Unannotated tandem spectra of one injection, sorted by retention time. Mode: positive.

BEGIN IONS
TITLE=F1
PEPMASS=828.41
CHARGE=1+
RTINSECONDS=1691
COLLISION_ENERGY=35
414.28 12
556.37 18
584.34 43
600.45 15
640.32 13
658.43 14
713.63 11
792.42 32
809.45 23
810.55 100
END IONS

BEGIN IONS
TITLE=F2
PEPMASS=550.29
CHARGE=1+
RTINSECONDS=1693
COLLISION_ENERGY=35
205.02 20
213.04 4
293.05 3
315.31 8
338.15 100
360.25 9
389.37 5
417.15 13
531.34 3
532.22 16
END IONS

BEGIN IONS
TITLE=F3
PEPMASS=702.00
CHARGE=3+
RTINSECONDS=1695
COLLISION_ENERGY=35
536.19 19
580.91 7
618.99 8
684.22 15
692.71 36
694.04 8
805.75 26
871.23 51
918.83 12
927.87 100
END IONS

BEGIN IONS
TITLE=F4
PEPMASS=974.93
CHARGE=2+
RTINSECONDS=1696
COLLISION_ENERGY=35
678.39 33
807.36 76
808.49 20
917.56 22
957.37 27
958.37 27
1142.76 100
1143.81 46
1271.81 26
1400.91 17
END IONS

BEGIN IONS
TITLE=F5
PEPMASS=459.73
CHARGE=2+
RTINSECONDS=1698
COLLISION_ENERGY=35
304.17 65
366.77 84
383.02 38
429.24 15
441.39 48
442.23 45
547.39 100
548.37 15
615.45 40
732.53 61
END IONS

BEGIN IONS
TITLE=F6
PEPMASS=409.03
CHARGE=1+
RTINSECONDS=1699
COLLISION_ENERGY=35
232.06 26
266.20 17
318.03 36
320.21 20
323.09 60
363.10 16
365.16 21
390.17 39
391.11 100
392.10 28
END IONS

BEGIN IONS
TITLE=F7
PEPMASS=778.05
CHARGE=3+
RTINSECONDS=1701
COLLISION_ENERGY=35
736.26 100
750.99 9
757.27 8
844.43 15
862.36 15
971.88 11
1007.43 9
1057.74 20
1058.36 14
1116.74 6
END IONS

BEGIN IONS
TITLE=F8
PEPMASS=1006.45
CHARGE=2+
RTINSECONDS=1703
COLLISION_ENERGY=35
521.34 6
758.02 5
799.40 6
876.46 5
927.65 5
976.06 10
985.16 100
988.95 7
1314.61 5
1514.82 16
END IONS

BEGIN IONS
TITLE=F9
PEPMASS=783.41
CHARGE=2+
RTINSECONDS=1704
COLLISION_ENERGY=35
661.51 7
670.64 100
961.62 5
END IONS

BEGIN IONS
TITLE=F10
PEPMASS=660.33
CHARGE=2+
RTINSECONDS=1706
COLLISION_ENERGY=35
350.29 6
396.17 10
453.85 11
567.41 7
641.50 5
642.33 12
643.21 6
651.44 11
696.41 8
906.59 100
END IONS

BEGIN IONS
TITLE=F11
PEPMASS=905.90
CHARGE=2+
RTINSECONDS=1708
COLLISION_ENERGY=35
567.36 23
631.39 47
760.44 22
793.46 28
887.43 19
888.38 100
889.58 13
1000.49 15
1144.60 12
1162.52 14
END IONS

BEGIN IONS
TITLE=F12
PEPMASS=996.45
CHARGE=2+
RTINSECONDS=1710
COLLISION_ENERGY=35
535.45 8
816.56 100
817.62 21
974.58 7
1140.58 7
1141.56 9
1158.59 26
1159.62 14
1176.56 29
1177.61 9
END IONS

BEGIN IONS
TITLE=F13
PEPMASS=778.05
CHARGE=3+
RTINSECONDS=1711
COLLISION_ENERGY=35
736.02 100
736.67 56
751.17 13
757.44 14
759.71 12
844.46 26
862.59 17
1007.42 16
1057.71 28
1058.34 19
END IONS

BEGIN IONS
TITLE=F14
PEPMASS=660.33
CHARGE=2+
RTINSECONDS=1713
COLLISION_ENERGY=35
350.16 6
396.21 8
453.97 8
623.54 8
641.51 22
642.31 27
643.17 11
650.82 7
651.52 9
906.63 100
END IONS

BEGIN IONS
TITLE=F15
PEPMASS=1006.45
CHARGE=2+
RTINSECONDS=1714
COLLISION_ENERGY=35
521.41 5
799.53 7
876.75 6
975.50 10
976.48 12
985.35 100
988.15 6
988.93 7
1514.90 12
1515.94 7
END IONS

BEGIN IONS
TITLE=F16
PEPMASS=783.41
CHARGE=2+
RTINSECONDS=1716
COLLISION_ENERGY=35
661.37 7
670.47 100
671.11 12
759.42 4
764.65 13
765.49 13
766.39 5
773.47 9
774.21 5
961.67 5
END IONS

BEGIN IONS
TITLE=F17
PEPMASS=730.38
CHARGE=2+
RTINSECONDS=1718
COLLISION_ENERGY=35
414.35 30
584.47 50
632.47 42
645.44 64
674.16 38
876.53 100
975.64 62
1046.61 70
1161.67 79
1256.73 33
END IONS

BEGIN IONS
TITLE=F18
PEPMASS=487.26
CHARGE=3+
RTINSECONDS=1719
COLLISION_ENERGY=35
278.76 48
357.30 30
390.28 52
414.72 41
457.50 39
471.46 46
519.39 100
584.35 51
673.94 37
747.45 60
END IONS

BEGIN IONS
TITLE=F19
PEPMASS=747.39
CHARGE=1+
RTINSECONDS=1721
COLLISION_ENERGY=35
303.34 21
390.26 66
427.16 55
445.14 20
498.24 18
519.36 26
526.16 51
632.45 100
729.53 62
730.45 58
END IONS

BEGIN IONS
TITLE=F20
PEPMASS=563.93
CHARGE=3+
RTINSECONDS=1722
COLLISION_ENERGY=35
460.01 3
502.06 18
524.49 6
546.20 3
547.32 6
580.94 4
638.59 24
694.01 6
703.11 100
752.65 74
END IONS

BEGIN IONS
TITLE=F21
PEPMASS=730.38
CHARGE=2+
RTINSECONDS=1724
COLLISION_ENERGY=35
414.31 30
584.43 46
632.42 43
645.43 58
674.08 36
876.56 100
975.65 62
1046.61 61
1161.67 80
1256.72 33
END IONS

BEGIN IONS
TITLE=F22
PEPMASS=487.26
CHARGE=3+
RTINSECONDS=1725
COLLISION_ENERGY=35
278.82 57
357.35 32
390.28 56
414.72 47
457.39 38
471.33 34
519.41 100
584.39 54
674.17 47
747.51 71
END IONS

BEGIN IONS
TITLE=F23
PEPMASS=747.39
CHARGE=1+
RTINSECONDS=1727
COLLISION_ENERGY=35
303.24 19
390.32 71
397.06 20
427.08 51
498.26 18
526.26 49
632.46 100
728.84 19
729.52 62
730.41 60
END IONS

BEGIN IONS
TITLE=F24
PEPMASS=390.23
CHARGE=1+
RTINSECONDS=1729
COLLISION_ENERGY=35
129.09 23
147.10 7
186.08 44
187.12 12
204.13 100
337.17 19
354.13 7
355.17 7
370.16 6
372.21 12
END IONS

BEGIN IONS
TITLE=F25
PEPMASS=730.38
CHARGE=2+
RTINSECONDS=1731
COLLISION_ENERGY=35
584.42 51
632.47 42
645.58 80
674.06 41
713.36 28
876.50 100
975.64 69
1046.60 62
1161.67 78
1256.69 34
END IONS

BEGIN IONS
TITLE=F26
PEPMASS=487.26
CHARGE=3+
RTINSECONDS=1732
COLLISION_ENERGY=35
278.80 46
357.34 34
390.29 48
414.71 45
457.32 34
471.48 43
519.37 100
584.38 55
674.08 44
747.46 62
END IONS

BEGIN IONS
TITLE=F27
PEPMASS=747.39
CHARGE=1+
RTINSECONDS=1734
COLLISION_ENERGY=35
390.33 61
397.25 17
427.37 50
445.32 18
519.34 24
526.28 46
632.45 100
728.76 34
729.56 69
730.43 58
END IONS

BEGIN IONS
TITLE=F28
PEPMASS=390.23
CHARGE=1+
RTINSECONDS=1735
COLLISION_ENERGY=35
129.06 23
147.10 8
159.08 6
186.03 37
187.05 10
204.04 100
337.17 17
355.16 6
369.95 6
372.21 14
END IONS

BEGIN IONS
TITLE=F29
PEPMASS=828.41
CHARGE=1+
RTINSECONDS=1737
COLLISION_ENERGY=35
525.33 11
584.51 16
600.43 12
640.37 16
658.35 14
713.53 17
782.45 12
792.41 32
800.40 12
810.45 100
END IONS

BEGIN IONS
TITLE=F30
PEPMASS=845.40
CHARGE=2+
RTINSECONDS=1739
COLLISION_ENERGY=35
547.34 54
581.02 24
703.17 25
732.44 100
788.10 62
827.72 35
831.61 22
918.66 73
1047.64 42
1160.73 28
END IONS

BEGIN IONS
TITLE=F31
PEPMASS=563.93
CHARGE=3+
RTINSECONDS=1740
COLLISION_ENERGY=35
502.07 25
524.40 7
546.14 16
547.29 11
581.09 7
638.51 23
639.11 7
702.94 96
703.58 33
752.69 100
END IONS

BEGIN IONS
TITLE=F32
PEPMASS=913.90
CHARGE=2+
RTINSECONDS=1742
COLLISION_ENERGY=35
447.32 33
702.26 32
722.39 34
791.53 22
809.44 77
887.18 33
895.27 24
896.36 100
1000.54 51
1380.61 31
END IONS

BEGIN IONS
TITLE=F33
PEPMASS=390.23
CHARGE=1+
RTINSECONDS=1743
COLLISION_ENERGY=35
129.05 25
147.12 8
186.08 43
187.11 10
204.17 100
337.14 19
355.20 6
370.11 8
371.41 7
372.19 22
END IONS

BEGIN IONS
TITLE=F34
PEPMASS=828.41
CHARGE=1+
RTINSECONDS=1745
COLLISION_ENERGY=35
414.29 15
584.45 26
640.55 19
658.43 18
711.43 14
713.54 24
782.57 16
792.47 43
809.96 34
810.59 100
END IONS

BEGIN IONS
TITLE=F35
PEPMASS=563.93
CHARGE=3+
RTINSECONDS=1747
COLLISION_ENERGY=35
502.16 17
524.53 5
545.12 6
546.10 11
547.25 9
580.95 5
638.55 26
694.19 7
703.14 100
752.71 77
END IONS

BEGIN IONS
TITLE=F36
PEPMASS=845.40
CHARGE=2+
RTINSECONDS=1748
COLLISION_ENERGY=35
304.12 24
547.35 52
580.90 22
732.50 100
788.28 73
827.33 29
831.63 24
918.60 82
1047.68 39
1160.75 26
END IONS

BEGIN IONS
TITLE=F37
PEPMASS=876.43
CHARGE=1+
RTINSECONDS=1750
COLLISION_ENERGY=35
390.34 14
413.13 8
526.20 7
632.40 43
637.44 6
655.48 6
747.47 5
840.53 8
858.04 35
858.67 100
END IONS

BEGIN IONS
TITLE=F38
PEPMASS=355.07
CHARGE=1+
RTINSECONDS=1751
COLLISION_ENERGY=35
266.98 100
284.90 18
337.15 9
339.06 4
END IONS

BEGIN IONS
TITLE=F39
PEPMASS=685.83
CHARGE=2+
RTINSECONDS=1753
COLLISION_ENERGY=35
450.29 80
521.37 100
634.47 47
667.27 48
668.22 77
676.89 40
762.58 59
850.45 35
948.53 81
1035.64 71
END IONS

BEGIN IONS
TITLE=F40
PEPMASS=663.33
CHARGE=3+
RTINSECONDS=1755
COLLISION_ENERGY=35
547.39 45
581.10 40
606.92 49
618.41 50
625.90 52
703.19 48
752.72 45
788.18 84
845.54 100
846.17 48
END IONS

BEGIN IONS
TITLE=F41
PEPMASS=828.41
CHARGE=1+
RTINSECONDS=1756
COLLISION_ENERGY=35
584.38 27
600.26 19
640.43 20
658.35 27
713.52 31
782.29 17
792.44 46
800.65 18
809.84 32
810.52 100
END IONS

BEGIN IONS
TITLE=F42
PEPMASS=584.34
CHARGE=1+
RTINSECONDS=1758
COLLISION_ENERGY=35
286.12 16
396.25 24
414.25 63
469.38 29
471.30 15
495.30 21
538.63 14
556.44 16
566.38 100
567.35 18
END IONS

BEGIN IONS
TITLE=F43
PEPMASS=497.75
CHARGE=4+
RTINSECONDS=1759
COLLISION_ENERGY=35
278.83 29
366.78 30
459.80 82
479.09 29
480.15 25
524.45 100
581.15 31
625.92 32
638.59 82
703.13 64
END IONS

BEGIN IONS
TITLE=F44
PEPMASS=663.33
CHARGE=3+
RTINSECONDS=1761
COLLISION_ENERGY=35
547.36 25
581.09 27
606.95 43
618.53 30
625.93 32
732.49 25
752.68 28
788.26 48
843.26 27
845.76 100
END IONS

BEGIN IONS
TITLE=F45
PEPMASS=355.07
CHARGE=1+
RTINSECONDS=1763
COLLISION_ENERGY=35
267.03 100
285.03 15
337.14 9
339.07 4
END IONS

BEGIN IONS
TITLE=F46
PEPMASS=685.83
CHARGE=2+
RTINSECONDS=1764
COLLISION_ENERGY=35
450.32 45
521.37 55
634.46 28
667.17 69
668.27 100
676.13 32
676.98 34
762.57 44
948.69 34
1035.63 37
END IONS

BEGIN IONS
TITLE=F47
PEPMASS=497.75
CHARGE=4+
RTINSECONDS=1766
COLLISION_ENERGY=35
278.72 30
366.67 22
459.85 75
479.08 35
480.13 24
524.49 100
580.93 24
625.83 23
638.66 57
703.09 56
END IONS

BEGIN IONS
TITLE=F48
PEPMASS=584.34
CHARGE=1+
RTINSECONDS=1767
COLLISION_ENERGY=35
286.11 14
396.36 22
414.34 41
469.49 18
471.49 11
495.34 15
556.41 17
565.59 14
566.46 100
567.51 12
END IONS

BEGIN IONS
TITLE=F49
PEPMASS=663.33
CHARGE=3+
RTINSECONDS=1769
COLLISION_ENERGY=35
547.34 49
606.93 77
618.44 76
625.96 48
703.14 50
752.68 64
788.25 100
843.25 53
845.48 87
846.11 57
END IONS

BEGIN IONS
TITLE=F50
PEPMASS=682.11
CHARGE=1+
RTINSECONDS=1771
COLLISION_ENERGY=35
454.21 31
471.16 45
599.36 7
618.00 7
636.29 7
647.16 14
648.26 19
664.01 100
665.15 75
672.65 14
END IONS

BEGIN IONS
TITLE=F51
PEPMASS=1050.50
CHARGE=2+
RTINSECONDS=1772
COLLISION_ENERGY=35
567.47 12
906.51 100
937.58 51
1018.59 14
1031.76 17
1177.59 11
1194.71 20
1319.73 14
1447.90 12
1575.91 12
END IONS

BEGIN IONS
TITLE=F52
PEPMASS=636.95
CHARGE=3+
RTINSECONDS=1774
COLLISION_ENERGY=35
553.58 12
555.51 14
559.21 24
625.56 6
687.43 11
688.15 7
745.24 33
838.25 100
839.11 11
881.80 23
END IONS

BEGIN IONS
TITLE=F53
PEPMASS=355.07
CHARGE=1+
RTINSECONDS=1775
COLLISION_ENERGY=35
267.02 100
284.99 17
337.22 8
339.20 3
END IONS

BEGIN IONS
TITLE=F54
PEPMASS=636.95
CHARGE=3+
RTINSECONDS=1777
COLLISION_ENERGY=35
553.38 9
555.46 17
559.10 21
619.34 5
677.87 4
687.49 14
745.11 34
838.13 100
881.64 25
886.59 7
END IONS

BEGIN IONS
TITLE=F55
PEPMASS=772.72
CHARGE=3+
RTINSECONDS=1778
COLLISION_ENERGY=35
699.72 8
705.62 5
736.19 100
761.11 4
828.39 13
846.41 15
971.84 9
1007.36 7
1057.95 15
1116.76 4
END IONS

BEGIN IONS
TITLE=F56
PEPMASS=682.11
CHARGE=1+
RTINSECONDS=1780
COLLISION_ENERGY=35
454.06 50
470.52 10
471.22 52
647.18 14
647.99 22
663.45 41
664.33 100
665.18 96
672.48 12
673.41 11
END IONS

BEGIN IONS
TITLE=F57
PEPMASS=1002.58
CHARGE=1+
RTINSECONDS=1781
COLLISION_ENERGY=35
683.30 14
764.44 22
782.60 24
800.62 38
814.51 22
877.64 44
895.48 64
913.43 100
983.86 16
984.72 39
END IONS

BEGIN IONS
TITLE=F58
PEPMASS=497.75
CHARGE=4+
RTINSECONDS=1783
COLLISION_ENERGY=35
278.73 34
366.89 34
459.86 91
460.61 29
479.25 38
480.23 35
524.57 100
581.06 31
638.69 94
703.19 66
END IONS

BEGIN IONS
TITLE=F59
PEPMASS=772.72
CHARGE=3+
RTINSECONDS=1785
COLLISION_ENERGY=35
699.70 13
705.72 8
735.94 100
736.61 42
828.36 20
846.42 21
850.36 8
971.83 14
1007.43 11
1057.94 24
END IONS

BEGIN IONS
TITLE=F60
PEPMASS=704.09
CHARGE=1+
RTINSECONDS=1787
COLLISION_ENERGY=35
332.15 19
334.19 16
493.21 62
495.18 43
527.17 27
543.15 100
685.52 22
686.53 15
687.28 45
694.82 34
END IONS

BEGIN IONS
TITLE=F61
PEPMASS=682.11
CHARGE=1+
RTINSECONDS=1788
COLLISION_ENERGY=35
260.03 12
454.21 52
470.46 18
471.13 71
599.21 10
646.43 12
648.30 17
663.55 54
664.33 83
665.20 100
END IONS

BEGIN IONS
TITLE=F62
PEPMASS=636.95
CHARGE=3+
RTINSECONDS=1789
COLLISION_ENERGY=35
553.45 8
555.43 15
559.23 26
677.97 5
687.68 18
745.02 22
745.62 12
838.23 100
881.77 23
886.84 8
END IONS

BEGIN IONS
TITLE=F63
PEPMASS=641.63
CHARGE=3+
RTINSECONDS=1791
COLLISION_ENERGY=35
555.52 25
563.85 38
595.34 19
622.78 29
623.46 60
631.64 23
694.52 28
752.03 41
845.19 100
888.74 34
END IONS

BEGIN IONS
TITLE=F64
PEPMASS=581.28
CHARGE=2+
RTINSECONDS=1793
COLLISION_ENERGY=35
286.06 12
390.31 22
488.37 31
519.39 15
747.46 34
772.42 20
876.53 100
940.43 21
958.52 11
975.60 25
END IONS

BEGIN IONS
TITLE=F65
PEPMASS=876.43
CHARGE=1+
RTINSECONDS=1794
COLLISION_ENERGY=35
390.36 12
413.28 7
526.19 6
632.43 40
637.32 5
655.47 6
673.34 4
747.46 4
840.57 7
858.55 100
END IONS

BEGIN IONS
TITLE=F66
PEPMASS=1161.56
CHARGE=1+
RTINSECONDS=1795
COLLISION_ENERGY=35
454.19 33
632.44 44
698.42 43
772.46 25
811.39 25
841.43 33
940.61 35
1046.64 100
1143.72 77
1144.72 81
END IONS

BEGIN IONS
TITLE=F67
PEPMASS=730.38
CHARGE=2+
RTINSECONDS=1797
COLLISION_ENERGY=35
584.44 49
632.46 39
645.44 55
674.00 34
713.35 37
876.52 100
975.62 61
1046.63 57
1070.61 28
1161.67 79
END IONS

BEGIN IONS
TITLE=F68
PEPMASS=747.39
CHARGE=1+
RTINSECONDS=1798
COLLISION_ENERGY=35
303.26 20
390.25 74
397.19 19
427.29 52
519.38 22
526.40 48
632.46 100
728.90 30
729.58 58
730.46 63
END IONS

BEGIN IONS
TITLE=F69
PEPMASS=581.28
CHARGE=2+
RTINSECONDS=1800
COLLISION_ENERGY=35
286.07 13
390.30 23
488.32 36
519.31 16
747.48 38
772.36 19
876.48 100
940.42 24
958.55 13
975.65 23
END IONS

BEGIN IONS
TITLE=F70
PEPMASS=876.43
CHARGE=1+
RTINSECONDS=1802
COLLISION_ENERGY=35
390.26 12
413.24 6
469.18 4
526.32 5
632.53 41
637.23 4
655.30 7
747.46 4
840.65 4
858.50 100
END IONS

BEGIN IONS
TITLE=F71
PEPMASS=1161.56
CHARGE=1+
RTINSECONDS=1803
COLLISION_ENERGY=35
454.12 36
632.53 48
698.20 65
811.32 34
841.31 39
940.38 46
1046.76 100
1128.66 31
1143.64 94
1144.71 69
END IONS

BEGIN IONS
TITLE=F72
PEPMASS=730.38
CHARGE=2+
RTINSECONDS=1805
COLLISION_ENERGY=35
584.46 54
597.47 38
632.53 49
645.53 67
713.29 51
876.46 100
975.59 57
1046.55 68
1161.69 94
1256.71 36
END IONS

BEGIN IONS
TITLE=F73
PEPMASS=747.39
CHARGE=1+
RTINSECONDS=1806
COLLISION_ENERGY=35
390.36 60
427.22 50
445.24 18
498.17 19
519.41 19
526.36 43
632.44 91
728.75 46
729.54 100
730.45 99
END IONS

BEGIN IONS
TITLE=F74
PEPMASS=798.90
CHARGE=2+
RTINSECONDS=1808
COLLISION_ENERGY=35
621.04 34
678.61 38
737.50 100
781.39 45
852.52 59
860.60 58
965.59 74
1093.74 29
1240.72 26
1355.80 27
END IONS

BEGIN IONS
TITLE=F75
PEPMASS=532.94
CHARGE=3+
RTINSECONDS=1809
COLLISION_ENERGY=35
242.03 7
521.59 15
590.43 7
621.11 20
670.20 6
678.41 100
679.07 48
734.11 33
737.42 7
742.69 17
END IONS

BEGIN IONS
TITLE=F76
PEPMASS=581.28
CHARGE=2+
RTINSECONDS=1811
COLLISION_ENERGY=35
204.12 13
286.04 12
390.34 24
488.30 38
519.36 18
747.51 37
772.32 21
876.52 100
940.38 23
975.64 23
END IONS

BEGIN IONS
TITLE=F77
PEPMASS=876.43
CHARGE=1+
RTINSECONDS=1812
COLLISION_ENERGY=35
390.40 11
413.13 7
526.30 7
632.44 37
637.27 4
655.29 7
673.37 4
747.43 4
840.54 6
858.48 100
END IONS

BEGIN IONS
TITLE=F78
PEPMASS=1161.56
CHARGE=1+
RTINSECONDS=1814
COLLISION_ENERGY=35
390.19 28
454.20 28
632.57 53
698.12 68
841.43 30
940.60 30
1046.56 100
1125.59 25
1143.65 82
1144.69 77
END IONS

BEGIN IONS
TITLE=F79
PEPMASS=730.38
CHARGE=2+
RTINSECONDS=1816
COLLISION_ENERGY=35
584.46 53
632.49 46
645.59 82
713.29 44
747.50 32
876.51 100
975.59 64
1046.65 64
1161.66 82
1256.78 33
END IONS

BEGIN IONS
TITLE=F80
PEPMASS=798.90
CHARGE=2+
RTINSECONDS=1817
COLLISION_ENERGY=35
621.08 35
678.59 30
737.44 100
781.19 29
781.80 56
852.55 53
860.52 52
965.58 83
1093.70 29
1240.95 37
END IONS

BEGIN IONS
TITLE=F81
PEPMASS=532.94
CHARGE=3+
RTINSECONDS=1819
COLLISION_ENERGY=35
242.26 5
515.13 5
521.58 14
590.28 5
621.10 14
669.76 7
678.66 100
734.25 24
737.50 5
742.45 7
END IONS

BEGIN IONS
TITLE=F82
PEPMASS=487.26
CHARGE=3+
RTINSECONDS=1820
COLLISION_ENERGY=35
278.83 53
390.29 54
414.83 52
457.42 33
469.22 43
471.46 47
519.37 100
584.45 48
747.47 60
828.54 27
END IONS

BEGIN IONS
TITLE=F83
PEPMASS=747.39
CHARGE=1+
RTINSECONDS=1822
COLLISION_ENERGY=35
303.05 21
390.23 53
427.10 45
519.35 18
526.27 42
632.57 78
711.34 26
728.76 35
729.51 100
730.54 72
END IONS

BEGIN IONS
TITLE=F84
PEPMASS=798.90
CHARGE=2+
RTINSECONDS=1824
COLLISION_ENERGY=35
621.10 43
678.57 35
737.49 100
780.82 30
781.73 67
852.51 56
860.57 54
965.56 75
1093.74 29
1355.80 28
END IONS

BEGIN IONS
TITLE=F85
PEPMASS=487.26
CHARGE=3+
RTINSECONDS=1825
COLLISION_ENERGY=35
278.73 44
390.45 44
414.69 43
468.35 35
469.17 52
471.30 35
519.35 100
584.35 48
632.44 35
747.56 45
END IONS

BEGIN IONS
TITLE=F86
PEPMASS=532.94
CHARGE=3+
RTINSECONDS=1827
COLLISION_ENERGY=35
514.17 6
515.18 7
521.68 16
590.38 5
621.09 15
669.82 6
678.70 100
733.90 17
734.56 8
742.68 10
END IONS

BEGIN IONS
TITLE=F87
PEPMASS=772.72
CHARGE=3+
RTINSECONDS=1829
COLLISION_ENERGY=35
727.96 83
728.65 37
736.20 100
754.40 17
755.40 15
844.44 15
846.50 15
963.93 20
1050.00 47
1057.94 14
END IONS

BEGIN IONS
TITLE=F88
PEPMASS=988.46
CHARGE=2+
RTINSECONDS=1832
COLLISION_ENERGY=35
816.53 100
817.56 11
974.69 8
1124.43 7
1125.49 10
1142.48 26
1143.55 14
1160.49 41
1161.57 10
1441.70 8
END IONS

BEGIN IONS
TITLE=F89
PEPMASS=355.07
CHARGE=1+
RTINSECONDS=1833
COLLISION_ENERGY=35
266.99 100
284.89 18
337.13 7
339.21 4
END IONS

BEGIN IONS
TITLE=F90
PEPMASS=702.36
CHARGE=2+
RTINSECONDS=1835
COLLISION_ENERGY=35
506.97 85
560.53 36
657.99 50
683.76 51
684.59 30
689.45 79
802.48 57
927.92 43
1012.70 100
1081.57 44
END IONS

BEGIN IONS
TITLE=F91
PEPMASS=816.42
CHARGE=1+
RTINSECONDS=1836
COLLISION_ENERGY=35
507.45 7
535.42 29
604.42 9
622.42 16
642.42 9
670.42 16
688.44 100
719.53 11
798.00 21
798.74 79
END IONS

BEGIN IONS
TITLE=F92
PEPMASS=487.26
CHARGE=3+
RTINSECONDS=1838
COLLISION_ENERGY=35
278.75 51
390.35 49
397.39 36
414.83 51
468.45 49
469.24 65
471.34 50
519.31 100
584.52 50
747.58 71
END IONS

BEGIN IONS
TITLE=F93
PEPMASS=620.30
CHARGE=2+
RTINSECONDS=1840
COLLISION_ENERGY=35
281.10 28
424.11 29
505.48 43
563.48 51
611.47 50
652.48 79
799.50 100
870.58 96
941.65 98
1028.60 24
END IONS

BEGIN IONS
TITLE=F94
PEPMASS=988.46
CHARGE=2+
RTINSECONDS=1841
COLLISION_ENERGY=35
535.38 8
816.54 100
817.57 13
1124.54 9
1125.54 10
1142.58 25
1143.59 17
1160.56 40
1161.59 12
1441.64 10
END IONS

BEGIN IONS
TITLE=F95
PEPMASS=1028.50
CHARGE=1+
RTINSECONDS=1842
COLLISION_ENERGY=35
488.28 12
575.25 14
937.57 100
993.26 11
994.29 14
998.66 47
1005.55 13
1009.96 15
1010.74 55
1011.61 98
END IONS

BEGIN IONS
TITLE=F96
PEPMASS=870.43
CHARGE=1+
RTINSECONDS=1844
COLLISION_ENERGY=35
446.17 28
488.35 15
580.11 15
635.16 22
652.41 16
779.51 78
835.80 25
851.72 22
852.68 53
853.55 100
END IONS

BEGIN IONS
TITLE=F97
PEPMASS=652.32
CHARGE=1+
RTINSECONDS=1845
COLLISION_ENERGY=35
308.17 34
316.03 17
407.39 23
561.41 83
606.11 18
617.50 17
618.42 37
633.72 37
634.59 64
635.44 100
END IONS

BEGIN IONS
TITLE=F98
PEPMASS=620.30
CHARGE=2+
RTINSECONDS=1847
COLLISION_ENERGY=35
281.12 25
424.22 31
505.50 46
563.35 41
611.51 53
652.43 74
799.53 87
870.57 100
941.63 89
1028.71 21
END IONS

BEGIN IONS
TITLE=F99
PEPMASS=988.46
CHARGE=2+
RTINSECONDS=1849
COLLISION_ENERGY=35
535.35 8
816.57 100
817.57 14
1124.45 8
1125.51 10
1142.50 23
1143.54 16
1160.56 44
1161.58 13
1441.65 9
END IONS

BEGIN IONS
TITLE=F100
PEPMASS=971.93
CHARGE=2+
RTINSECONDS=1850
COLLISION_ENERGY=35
722.55 40
809.50 100
922.63 27
954.08 37
1116.60 35
1134.52 24
1195.72 30
1324.61 14
1482.79 33
1553.93 18
END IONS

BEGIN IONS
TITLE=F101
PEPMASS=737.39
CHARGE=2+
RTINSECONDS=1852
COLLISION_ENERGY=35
584.53 32
652.55 48
681.72 22
718.72 75
719.80 100
761.39 27
890.55 57
989.62 33
1060.63 42
1175.61 38
END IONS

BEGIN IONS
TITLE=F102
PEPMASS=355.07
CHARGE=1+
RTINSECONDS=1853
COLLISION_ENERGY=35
267.03 100
285.01 18
337.10 7
339.10 4
END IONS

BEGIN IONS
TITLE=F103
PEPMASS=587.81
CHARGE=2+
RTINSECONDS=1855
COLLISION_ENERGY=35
445.26 19
488.35 39
558.30 25
578.99 26
617.42 92
730.58 80
859.58 75
988.59 100
1028.46 31
1075.70 44
END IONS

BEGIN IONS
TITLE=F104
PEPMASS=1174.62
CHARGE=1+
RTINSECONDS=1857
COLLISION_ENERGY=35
488.32 33
685.40 68
784.47 45
798.33 69
802.33 80
816.39 38
897.49 64
915.38 100
1028.61 33
1156.77 81
END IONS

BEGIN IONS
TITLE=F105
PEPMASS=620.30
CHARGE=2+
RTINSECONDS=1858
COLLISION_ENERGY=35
505.47 59
563.30 40
601.58 64
602.57 41
610.33 60
611.35 87
652.44 73
799.51 83
870.57 100
941.54 83
END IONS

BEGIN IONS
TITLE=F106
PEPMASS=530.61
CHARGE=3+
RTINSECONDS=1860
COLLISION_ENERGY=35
512.13 22
513.23 20
516.84 6
573.58 15
637.92 16
693.47 12
702.74 100
737.06 11
746.20 74
751.11 18
END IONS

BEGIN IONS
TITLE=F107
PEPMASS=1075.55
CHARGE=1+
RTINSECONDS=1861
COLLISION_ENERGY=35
488.44 30
667.26 28
685.41 75
703.36 72
730.61 30
798.36 82
816.42 100
859.64 39
929.49 36
1057.59 52
END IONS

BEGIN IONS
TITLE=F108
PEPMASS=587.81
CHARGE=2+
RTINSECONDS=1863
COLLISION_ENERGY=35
488.34 34
558.20 28
570.10 22
578.90 29
617.50 95
730.54 72
859.58 63
988.64 100
1028.49 29
1075.62 40
END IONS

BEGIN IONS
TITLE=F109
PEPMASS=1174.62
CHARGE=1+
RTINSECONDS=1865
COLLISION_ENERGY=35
488.31 32
685.19 61
730.60 31
784.53 34
798.20 65
802.51 76
816.44 26
897.49 58
915.58 100
1156.83 54
END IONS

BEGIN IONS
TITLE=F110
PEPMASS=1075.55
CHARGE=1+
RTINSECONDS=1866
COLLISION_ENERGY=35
667.26 32
685.27 100
703.31 80
730.59 35
798.25 100
816.42 92
859.49 50
929.61 40
1056.60 31
1057.57 89
END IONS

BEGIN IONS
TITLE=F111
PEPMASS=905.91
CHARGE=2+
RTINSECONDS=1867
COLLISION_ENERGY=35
631.52 45
775.50 10
792.57 11
793.61 29
887.41 43
888.15 100
1000.39 22
1018.38 9
1144.63 23
1162.51 25
END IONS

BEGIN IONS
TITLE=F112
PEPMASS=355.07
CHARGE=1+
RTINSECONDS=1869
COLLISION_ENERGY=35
266.99 100
284.99 17
337.17 7
339.12 4
END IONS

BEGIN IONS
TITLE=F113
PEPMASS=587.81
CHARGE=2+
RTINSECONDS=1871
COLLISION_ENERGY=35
488.36 37
558.25 29
570.07 36
578.92 46
617.43 100
730.63 74
859.54 73
988.65 97
1028.54 26
1075.72 39
END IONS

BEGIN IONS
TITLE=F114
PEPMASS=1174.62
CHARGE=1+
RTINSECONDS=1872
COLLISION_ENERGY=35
685.27 82
730.49 56
784.39 45
798.42 73
802.51 100
816.31 39
897.55 53
915.57 94
1156.34 48
1156.95 54
END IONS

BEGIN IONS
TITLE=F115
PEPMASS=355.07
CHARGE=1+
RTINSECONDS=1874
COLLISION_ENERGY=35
267.02 100
284.85 19
337.17 6
339.09 4
END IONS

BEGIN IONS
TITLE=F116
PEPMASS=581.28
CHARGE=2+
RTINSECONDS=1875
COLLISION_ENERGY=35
390.33 21
488.39 30
519.33 16
563.20 35
572.93 15
747.41 33
772.41 16
876.54 100
940.39 19
975.58 22
END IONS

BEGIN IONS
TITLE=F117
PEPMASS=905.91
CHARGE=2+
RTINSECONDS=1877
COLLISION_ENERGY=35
631.39 38
791.56 11
792.49 17
793.57 30
887.36 100
888.05 68
888.76 20
1000.53 23
1144.65 19
1162.55 22
END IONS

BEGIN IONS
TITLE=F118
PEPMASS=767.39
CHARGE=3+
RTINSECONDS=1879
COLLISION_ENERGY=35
694.38 12
700.29 8
727.68 11
728.29 100
828.46 16
846.41 15
906.34 7
963.93 13
999.35 10
1049.98 25
END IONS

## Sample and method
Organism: Homo sapiens
MS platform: Thermo LTQ XL
Method: gel loaded with 2ug_Protein
Material: sweat
Treatment: exercise on treadmill
Fraction: gel slice I
Sample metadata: chromatography: Reversed phase; Easy-Spray PepMap 50µm x 150µm, 100Å, 2µm
Data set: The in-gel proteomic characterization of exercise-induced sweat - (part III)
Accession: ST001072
